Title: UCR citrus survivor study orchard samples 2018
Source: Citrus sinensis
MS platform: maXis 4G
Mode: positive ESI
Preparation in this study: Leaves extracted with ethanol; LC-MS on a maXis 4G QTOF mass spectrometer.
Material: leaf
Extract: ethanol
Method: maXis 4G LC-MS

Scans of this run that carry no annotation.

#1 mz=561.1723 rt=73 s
144.082;5, 146.061;23, 147.044;12, 159.092;5, 170.059;4, 188.071;100, 189.074;8, 205.099;68, 206.100;10, 234.077;5

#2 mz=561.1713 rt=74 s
118.065;6, 144.079;6, 146.060;27, 147.044;12, 188.071;100, 189.074;13, 205.098;84, 206.099;11, 211.077;4, 234.075;5

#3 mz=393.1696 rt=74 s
85.027;13, 143.034;12, 147.041;7, 149.059;5, 171.067;15, 173.060;6, 175.062;19, 177.055;6, 188.072;7, 189.077;23, 190.085;23, 195.146;6, 211.074;6, 216.098;5, 232.096;42, 233.103;5, 234.076;60, 234.111;73, 235.115;9, 290.162;6, 308.169;21, 393.170;100

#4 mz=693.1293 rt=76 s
147.044;34, 148.047;4, 169.027;7, 177.054;4, 193.043;3, 210.012;4, 211.075;8, 233.027;26, 337.054;24, 337.092;7, 338.062;6, 339.056;4, 379.063;100, 380.069;15

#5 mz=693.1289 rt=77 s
147.044;40, 169.024;7, 177.057;3, 233.028;22, 336.102;3, 337.053;30, 337.091;13, 338.057;5, 339.059;5, 379.064;100, 380.067;15, 381.075;4

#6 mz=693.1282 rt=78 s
147.045;40, 148.046;6, 169.026;9, 177.054;6, 185.096;3, 233.028;27, 234.037;3, 337.053;24, 337.090;15, 338.052;6, 338.096;3, 379.064;100, 380.068;22

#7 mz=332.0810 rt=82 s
86.096;22, 105.033;100, 116.069;8, 119.048;11, 123.043;12, 145.029;9, 147.042;28, 151.112;9, 163.024;12, 171.082;9, 175.113;8, 196.111;12, 197.020;18, 211.106;9, 219.136;14, 221.091;9, 227.179;9, 230.083;14, 243.035;16, 297.063;11, 315.051;16, 330.131;13

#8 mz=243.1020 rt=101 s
86.097;6, 115.055;5, 129.066;6, 131.049;33, 132.054;5, 145.065;5, 159.044;11, 161.063;5, 171.049;4, 173.060;12, 175.038;12, 185.064;5, 187.038;11, 189.055;63, 190.057;10, 201.054;24, 202.057;5, 203.069;7, 212.080;7, 213.054;11, 229.083;4, 243.103;100

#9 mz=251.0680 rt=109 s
98.976;10, 114.950;15, 119.085;10, 121.098;10, 123.043;45, 127.038;21, 134.073;10, 135.068;13, 151.037;48, 158.062;10, 159.118;29, 166.094;15, 173.011;13, 189.091;14, 193.004;12, 195.068;22, 200.999;10, 202.982;11, 229.084;11, 230.090;19, 243.014;11, 251.067;100

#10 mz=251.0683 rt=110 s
95.050;22, 123.076;10, 126.098;15, 127.040;9, 140.065;12, 145.098;13, 151.041;11, 155.087;9, 159.047;12, 178.089;9, 187.042;10, 190.062;12, 191.111;17, 203.035;11, 206.987;11, 217.073;9, 217.161;10, 218.058;9, 230.085;9, 233.087;18, 233.153;11, 251.065;100

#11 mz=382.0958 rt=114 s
191.035;7, 203.034;5, 203.071;4, 219.065;100, 220.067;11, 261.077;45, 262.081;7, 313.145;6, 382.099;15

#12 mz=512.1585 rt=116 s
175.038;9, 187.039;7, 229.086;100, 230.089;16, 251.069;9, 259.097;9, 281.079;10, 282.083;4, 299.089;4, 391.140;16, 392.144;3

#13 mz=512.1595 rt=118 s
159.045;4, 175.039;14, 187.039;5, 229.086;100, 230.089;19, 231.103;4, 251.069;7, 259.094;5, 281.081;18, 282.083;5, 391.142;9, 510.209;6

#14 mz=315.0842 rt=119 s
86.095;27, 91.051;13, 143.121;6, 144.101;11, 151.037;19, 157.136;16, 185.130;19, 187.033;7, 189.124;6, 193.050;29, 194.056;9, 210.116;6, 213.087;6, 224.030;8, 227.030;9, 257.080;10, 263.042;9, 278.139;7, 293.056;6, 295.091;7, 313.150;11, 315.083;100

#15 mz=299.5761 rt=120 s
86.098;17, 143.116;33, 144.099;14, 157.098;15, 171.110;15, 175.039;66, 182.078;12, 193.053;100, 193.085;16, 194.053;18, 208.087;17, 213.087;20, 231.103;35, 253.104;12, 263.101;14, 271.112;20, 275.038;12, 284.087;16, 285.191;13, 288.100;12, 289.116;40, 293.065;13

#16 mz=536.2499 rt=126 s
109.027;2, 121.028;53, 121.065;24, 122.031;6, 133.051;2, 139.037;3, 152.107;20, 161.095;3, 179.070;2, 207.067;3, 223.097;71, 224.101;13, 259.091;2, 281.079;6, 367.143;6, 533.216;2, 536.249;100

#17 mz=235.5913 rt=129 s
115.056;27, 126.025;20, 127.032;62, 133.150;17, 139.109;17, 140.063;17, 155.077;28, 166.074;21, 167.085;22, 175.038;44, 177.058;30, 183.082;30, 185.100;100, 186.100;43, 191.072;39, 199.040;22, 201.163;44, 203.069;52, 204.075;32, 211.077;40, 217.108;60, 229.093;41

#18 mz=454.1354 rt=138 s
81.031;4, 109.099;4, 119.090;4, 161.096;4, 185.089;5, 187.039;8, 191.060;36, 192.060;4, 200.143;4, 203.052;5, 206.081;100, 207.084;12, 214.059;5, 219.106;9, 224.107;4, 227.033;41, 228.037;5, 229.086;43, 230.088;10, 293.096;4, 451.244;5, 452.243;4

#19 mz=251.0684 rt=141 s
110.966;6, 119.087;10, 136.111;7, 147.117;7, 167.063;10, 174.037;6, 176.070;13, 185.067;6, 193.081;6, 193.958;7, 194.993;8, 195.076;6, 198.971;8, 205.049;9, 205.115;6, 216.968;8, 220.055;6, 229.085;7, 237.039;7, 241.065;6, 245.084;12, 251.068;100

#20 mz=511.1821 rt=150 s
127.038;7, 134.059;8, 175.039;24, 187.039;15, 203.071;10, 207.065;7, 227.070;7, 229.086;28, 245.082;66, 246.084;18, 247.098;33, 248.102;8, 251.070;11, 281.077;26, 282.083;7, 335.098;6, 407.131;8, 425.142;52, 426.142;12, 493.135;31, 494.137;8, 511.183;100

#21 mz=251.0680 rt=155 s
77.037;11, 109.028;9, 109.097;10, 132.876;9, 132.957;14, 148.050;11, 162.099;12, 166.089;16, 171.042;10, 173.062;12, 173.100;13, 181.108;9, 189.052;11, 195.066;24, 203.069;15, 204.144;11, 205.083;9, 215.074;12, 218.082;12, 224.113;9, 229.109;13, 251.065;100

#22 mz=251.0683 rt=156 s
87.010;6, 91.052;8, 93.069;7, 107.082;6, 109.065;8, 115.054;11, 123.083;7, 131.086;6, 147.072;6, 151.043;7, 162.128;7, 175.135;6, 184.051;6, 191.021;6, 192.057;7, 195.068;6, 205.057;7, 210.060;7, 217.155;6, 221.079;7, 232.094;8, 251.065;100

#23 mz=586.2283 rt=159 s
119.049;9, 134.061;4, 147.044;8, 174.089;12, 175.039;17, 176.045;4, 191.035;4, 200.105;6, 207.066;35, 208.066;4, 218.117;54, 219.120;8, 228.102;7, 261.076;4, 327.162;7, 380.171;100, 381.174;25, 403.135;4, 465.137;58, 466.142;13, 583.270;7, 586.230;82

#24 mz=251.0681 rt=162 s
120.080;10, 121.031;12, 143.038;8, 149.095;8, 158.094;8, 167.054;8, 172.074;8, 173.060;13, 177.020;9, 180.089;8, 181.103;15, 187.037;8, 190.055;9, 191.022;8, 191.069;8, 195.065;10, 211.086;9, 215.038;9, 215.145;8, 232.084;8, 233.157;8, 251.069;100

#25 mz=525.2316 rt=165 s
120.082;4, 121.029;6, 127.037;4, 173.084;8, 174.090;4, 175.039;10, 200.072;42, 201.073;4, 203.073;10, 207.066;20, 218.082;45, 219.085;4, 245.080;16, 265.080;13, 281.080;9, 289.053;39, 344.114;8, 362.121;6, 480.230;4, 481.242;12, 523.219;34, 525.234;100

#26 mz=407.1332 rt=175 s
147.043;4, 175.038;5, 203.034;8, 203.072;11, 245.082;100, 246.087;13, 272.129;4, 405.116;7, 407.136;19

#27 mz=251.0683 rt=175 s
81.034;8, 93.072;8, 97.061;8, 107.086;9, 109.090;8, 119.087;9, 121.027;8, 127.040;8, 128.041;8, 163.081;8, 163.113;8, 175.149;10, 177.007;19, 185.046;10, 190.062;9, 191.057;8, 209.083;9, 218.081;12, 233.155;12, 238.075;20, 243.066;8, 251.067;100

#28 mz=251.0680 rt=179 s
117.038;7, 121.027;5, 132.105;7, 133.106;8, 147.079;4, 166.092;4, 175.037;6, 175.112;6, 179.058;6, 179.102;3, 180.044;5, 195.065;8, 196.087;6, 208.061;6, 214.039;6, 214.098;5, 215.145;4, 230.080;2, 240.039;6, 249.129;7, 251.069;100

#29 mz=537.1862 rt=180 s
173.084;17, 174.088;3, 176.070;38, 177.075;5, 200.071;83, 201.073;11, 218.081;66, 219.085;11, 249.055;4, 259.094;4, 273.056;9, 281.081;4, 344.112;30, 362.123;24, 363.126;7, 523.126;3, 537.186;100

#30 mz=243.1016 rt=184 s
105.031;6, 115.053;4, 120.080;9, 128.065;6, 131.048;40, 141.070;3, 143.047;4, 147.045;7, 159.045;14, 173.059;14, 175.039;14, 187.039;18, 187.074;5, 189.055;55, 190.059;12, 197.060;4, 201.055;9, 213.055;7, 215.071;8, 224.105;6, 227.070;4, 243.103;100
